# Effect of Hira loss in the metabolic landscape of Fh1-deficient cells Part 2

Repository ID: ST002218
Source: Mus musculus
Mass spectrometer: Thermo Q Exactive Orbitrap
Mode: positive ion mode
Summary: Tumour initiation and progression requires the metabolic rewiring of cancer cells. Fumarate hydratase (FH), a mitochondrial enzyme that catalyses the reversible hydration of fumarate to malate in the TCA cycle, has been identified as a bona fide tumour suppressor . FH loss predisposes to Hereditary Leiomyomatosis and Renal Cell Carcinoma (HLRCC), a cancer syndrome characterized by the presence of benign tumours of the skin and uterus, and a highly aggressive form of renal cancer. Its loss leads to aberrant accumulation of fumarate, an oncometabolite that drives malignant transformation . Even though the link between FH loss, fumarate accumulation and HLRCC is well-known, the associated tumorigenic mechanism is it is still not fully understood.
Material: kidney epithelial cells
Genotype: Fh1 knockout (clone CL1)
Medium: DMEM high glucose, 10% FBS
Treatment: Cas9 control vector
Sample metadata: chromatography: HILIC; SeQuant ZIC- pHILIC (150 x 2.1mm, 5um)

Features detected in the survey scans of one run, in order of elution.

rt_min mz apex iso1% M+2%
8.41 344.042 2.8e5 - -
8.41 601.069 2.1e5 27 -
8.41 552.559 1.9e5 - -
8.41 470.558 1.6e5 - -
8.41 554.556 1.4e5 - -
8.41 870.079 1.4e5 - -
8.41 713.000 1.4e5 - -
8.43 442.059 1.2e6 - -
8.43 660.063 9.4e5 14 75
8.43 550.063 9.1e5 - -
8.43 79.228 5.1e5 - -
8.43 419.552 4.0e5 - -
8.43 447.051 4.0e5 - -
8.43 79.006 3.6e5 - -
8.43 872.076 3.4e5 - -
8.43 498.056 2.5e5 - -
8.43 473.554 2.4e5 - -
8.43 553.558 2.1e5 - -
8.43 525.558 1.9e5 - -
8.43 558.051 1.9e5 - -
8.43 421.549 1.6e5 - -
8.43 526.557 1.5e5 - -
8.43 715.128 1.4e5 - -
8.43 416.556 1.3e5 - -
8.43 580.557 1.3e5 - -
8.45 342.044 1.3e6 - -
8.45 79.229 6.9e5 - -
8.45 79.007 5.0e5 - -
8.45 875.072 3.0e5 85 67
8.45 339.048 2.8e5 - -
8.45 549.064 2.6e5 - -
8.45 397.044 2.3e5 - -
8.45 79.673 2.3e5 - -
8.45 365.550 2.1e5 - -
8.45 474.552 2.1e5 49 -
8.45 871.078 1.9e5 - -
8.45 443.057 1.6e5 - -
8.45 79.671 1.6e5 - -
8.45 78.784 1.4e5 - -
8.45 741.564 1.4e5 - -
8.45 613.051 1.3e5 - -
8.45 738.569 1.2e5 - -
8.47 393.050 1.3e6 - -
8.47 495.063 1.2e6 - -
8.47 177.043 9.0e5 - -
8.47 609.057 8.6e5 15 38
8.47 603.066 7.8e5 35 -
8.47 395.047 7.3e5 - -
8.47 505.048 5.3e5 - -
8.47 79.451 5.1e5 - -
8.47 418.553 3.4e5 - -
8.47 472.555 3.2e5 - -
8.47 181.037 2.9e5 - -
8.47 471.557 2.8e5 - -
8.47 420.550 2.7e5 - -
8.47 417.555 2.6e5 - -
8.47 713.565 2.3e5 - -
8.47 712.565 2.2e5 - -
8.47 78.785 2.1e5 - -
8.47 366.549 2.1e5 - -
8.47 502.050 1.7e5 - -
8.47 449.048 1.6e5 - -
8.47 548.066 1.5e5 - -
8.50 199.108 1.8e5 - -
8.50 392.051 1.7e5 - -
8.50 711.569 1.5e5 - -
8.50 230.046 1.2e5 - -
8.54 98.984 4.8e5 - -
8.54 243.109 2.1e5 - -
8.54 177.087 1.8e5 - -
8.54 183.043 1.6e5 - -
8.56 132.065 6.3e5 - -
8.56 147.022 4.4e5 - -
8.56 212.109 3.5e5 - -
8.56 279.101 2.8e5 - -
8.56 220.118 1.8e5 - -
8.56 180.087 1.8e5 - -
8.56 165.055 1.4e5 - -
8.56 159.076 1.2e5 - -
8.58 148.097 6.0e5 - -
8.58 383.217 4.0e5 - -
8.58 149.027 3.3e5 - -
8.58 130.086 3.1e5 - -
8.58 365.207 2.1e5 - -
8.58 151.054 2.1e5 - -
8.58 256.165 2.0e5 - -
8.58 112.076 1.8e5 - -
8.58 233.063 1.4e5 - -
8.58 129.102 1.3e5 - -
8.60 212.087 1.1e6 - -
8.60 197.089 5.6e5 - -
8.60 88.076 4.0e5 - -
8.60 230.113 3.5e5 - -
8.60 212.078 3.3e5 - -
8.60 188.035 2.8e5 - -
8.60 172.097 1.7e5 - -
8.60 163.071 1.5e5 - -
8.62 274.187 5.0e5 - -
8.62 249.108 3.7e5 - -
8.62 292.035 3.3e5 - -
